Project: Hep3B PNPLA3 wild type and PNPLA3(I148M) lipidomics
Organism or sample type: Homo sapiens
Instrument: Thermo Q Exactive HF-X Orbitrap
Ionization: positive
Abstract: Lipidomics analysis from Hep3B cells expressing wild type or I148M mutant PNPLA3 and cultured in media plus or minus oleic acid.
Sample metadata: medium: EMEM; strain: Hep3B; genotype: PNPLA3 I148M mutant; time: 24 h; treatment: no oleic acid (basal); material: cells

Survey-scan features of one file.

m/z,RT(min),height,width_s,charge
1783.566,20.41,3.2e6,9,1
724.604,20.41,2.0e6,23,-
883.775,20.41,1.4e6,5,-
982.842,20.41,1.4e6,4,-
1809.580,20.41,1.3e6,5,1
707.605,20.41,1.2e6,10,-
893.938,20.41,1.1e6,4,-
246.101,20.41,9.9e5,4,-
948.749,20.41,9.7e5,4,-
452.395,20.41,6.4e5,4,-
990.848,20.42,2.6e6,12,1
815.707,20.42,2.5e6,5,-
942.845,20.42,1.9e6,4,-
892.948,20.42,1.5e6,5,-
917.756,20.42,1.5e6,5,1
909.777,20.42,1.3e6,8,-
704.630,20.42,1.3e6,19,-
858.761,20.42,9.4e5,5,-
1477.081,20.42,9.3e5,7,-
713.655,20.42,6.4e5,9,-
893.756,20.45,6.7e6,5,1
1054.880,20.45,5.1e6,5,1
1747.559,20.45,3.4e6,10,1
944.826,20.45,2.7e6,5,1
909.728,20.45,1.9e6,7,-
981.787,20.45,1.4e6,6,1
760.671,20.45,1.1e6,14,-
747.663,20.45,9.7e5,7,-
1000.901,20.45,9.1e5,7,-
1725.493,20.45,8.9e5,4,-
369.351,20.47,6.2e6,5,1
1720.542,20.47,4.3e6,11,1
1734.556,20.47,3.6e6,5,1
688.603,20.47,3.0e6,5,1
871.256,20.47,1.2e6,4,-
215.698,20.47,8.9e5,4,-
918.810,20.48,6.0e6,5,1
883.715,20.48,5.3e6,5,1
870.239,20.48,2.9e6,5,-
855.426,20.48,2.6e6,7,-
214.469,20.48,2.5e6,13,-
1693.521,20.48,2.3e6,13,1
863.886,20.48,2.2e6,4,-
856.416,20.48,1.5e6,4,-
1713.498,20.48,1.2e6,4,-
1822.589,20.48,1.2e6,8,1
215.692,20.48,9.7e5,4,-
1686.478,20.50,2.2e6,4,-
1795.570,20.50,1.7e6,5,1
719.648,20.50,1.5e6,24,-
512.415,20.50,1.0e6,24,-
512.300,20.50,7.8e5,9,-
857.699,20.51,5.2e6,5,1
955.774,20.51,4.8e6,6,1
591.534,20.51,3.2e6,8,1
1769.555,20.51,2.9e6,4,1
971.747,20.51,1.9e6,5,1
1661.467,20.51,1.4e6,4,-
992.858,20.51,1.3e6,15,-
209.189,20.51,1.0e6,4,-
746.563,20.51,8.4e5,16,-
1751.514,20.51,8.2e5,6,-
1745.553,20.53,5.8e6,9,1
1629.492,20.53,4.7e6,4,1
1719.538,20.53,3.6e6,10,-
1744.542,20.53,3.2e6,4,-
985.881,20.53,2.9e6,18,-
829.742,20.53,2.3e6,5,-
843.887,20.53,2.3e6,5,-
605.549,20.53,2.2e6,9,-
384.326,20.53,1.4e6,15,-
1859.599,20.53,1.4e6,6,-
844.904,20.53,1.4e6,4,-
830.732,20.53,1.3e6,4,-
600.468,20.53,1.2e6,27,-
1724.489,20.53,9.7e5,9,-
579.534,20.54,4.6e6,5,1
1798.588,20.54,2.3e6,10,-
313.321,20.54,1.7e6,13,-
759.672,20.54,1.6e6,22,-
1834.591,20.54,1.5e6,4,-
482.405,20.54,1.5e6,25,-
867.784,20.54,1.3e6,10,-
1809.581,20.54,1.2e6,4,-
832.685,20.54,1.1e6,4,-
747.661,20.54,1.0e6,7,-
246.243,20.54,8.9e5,15,-
524.475,20.54,8.2e5,4,-
664.642,20.54,6.8e5,12,-
945.731,20.55,3.7e6,5,1
651.535,20.55,1.2e6,4,-
732.549,20.55,1.1e6,8,-
999.776,20.57,2.0e6,5,1
1860.603,20.57,1.8e6,8,-
701.582,20.57,9.6e5,13,-
504.041,20.57,8.8e5,15,-
983.803,20.58,6.5e6,5,1
1006.865,20.58,5.3e6,9,1
1913.645,20.58,2.4e6,4,-
1824.603,20.58,2.1e6,5,-
1799.589,20.58,1.6e6,11,-
1810.587,20.58,1.1e6,6,-
565.566,20.58,1.0e6,21,-
394.352,20.58,8.1e5,20,-
1008.858,20.60,6.1e6,5,1
1887.630,20.60,5.2e6,5,1
1861.615,20.60,4.2e6,5,1
665.655,20.60,3.9e6,459,-
935.805,20.60,3.3e6,5,1
944.292,20.60,2.8e6,5,-
994.878,20.60,2.7e6,4,-
961.489,20.60,2.6e6,5,-
679.566,20.60,2.6e6,5,1
962.506,20.60,2.0e6,5,-
945.282,20.60,1.9e6,5,-
1915.655,20.60,1.4e6,4,-
238.203,20.60,1.3e6,5,-
993.861,20.60,1.3e6,10,-
238.455,20.60,7.0e5,4,-
653.550,20.62,5.6e6,5,1
729.657,20.62,2.1e6,30,1
969.864,20.62,1.2e6,4,-
615.488,20.62,8.3e5,6,-
313.143,20.62,8.1e5,5,-
669.627,20.62,7.5e5,8,-
947.745,20.63,5.6e6,5,1
982.845,20.63,4.7e6,10,-
1835.599,20.63,1.7e6,11,1
919.614,20.63,1.4e6,4,-
919.771,20.63,1.1e6,7,-
719.573,20.64,6.5e6,4,-
967.845,20.64,2.8e6,5,-
935.117,20.64,2.4e6,4,-
918.624,20.64,2.2e6,6,-
419.315,20.64,1.8e6,7,-
664.457,20.64,1.8e6,3,-
282.279,20.64,1.1e6,24,-
923.744,20.66,4.1e6,4,1
1548.371,20.66,2.2e6,4,-
1624.405,20.66,1.9e6,4,-
231.700,20.66,1.0e6,4,-
231.706,20.66,9.9e5,5,-
1811.600,20.67,6.5e6,4,1
1599.401,20.67,6.0e6,4,-
958.841,20.67,3.8e6,4,-
225.706,20.69,1.4e6,4,-
869.256,20.70,6.4e6,6,-
1741.524,20.70,6.2e6,4,1
884.443,20.70,5.7e6,6,-
897.733,20.70,5.5e6,4,1
870.247,20.70,3.9e6,6,-
885.459,20.70,3.8e6,6,-
859.772,20.70,3.6e6,4,-
219.202,20.70,2.7e6,6,-
219.447,20.70,2.0e6,4,-
1733.557,20.72,4.8e6,4,1
219.196,20.72,3.0e6,5,-
219.453,20.72,1.9e6,4,-
1714.514,20.73,5.7e6,6,1
214.471,20.73,5.6e6,11,-
302.793,20.73,1.4e6,14,-
212.943,20.75,1.9e6,6,-
859.107,20.76,5.3e6,4,-
844.565,20.76,5.0e6,4,-
1688.493,20.76,4.4e6,8,-
871.715,20.76,4.0e6,10,1
212.692,20.76,3.8e6,5,-
212.698,20.76,2.5e6,7,-
212.949,20.76,2.1e6,6,-
606.552,20.78,2.9e6,9,-
963.907,20.78,1.9e6,34,-
206.440,20.79,1.9e6,3,-
1636.456,20.81,5.3e6,3,1
817.889,20.81,3.4e6,5,-
992.864,20.81,3.4e6,8,-
938.817,20.81,3.2e6,4,-
629.550,20.81,2.4e6,7,-
206.194,20.81,2.0e6,5,-
206.188,20.81,1.8e6,4,-
1030.880,20.82,3.3e6,10,1
383.330,20.82,2.5e6,5,-
701.655,20.82,1.2e6,15,-
845.699,20.83,4.6e6,5,1
1697.555,20.83,2.3e6,5,1
601.518,20.83,2.3e6,5,-
701.583,20.83,1.2e6,12,-
907.771,20.85,6.9e6,11,-
575.503,20.85,5.5e6,9,1
993.865,20.85,2.6e6,11,-
909.779,20.85,2.2e6,3,-
958.843,20.85,2.2e6,10,1
1787.600,20.85,2.0e6,5,1
1671.537,20.85,1.9e6,4,1
869.261,20.85,1.8e6,4,-
600.467,20.85,1.0e6,20,-
932.827,20.87,4.6e6,5,1
1723.566,20.87,2.9e6,5,1
971.805,20.87,7.4e5,5,-
945.786,20.88,1.3e6,5,-
391.284,20.88,6.8e5,5,-
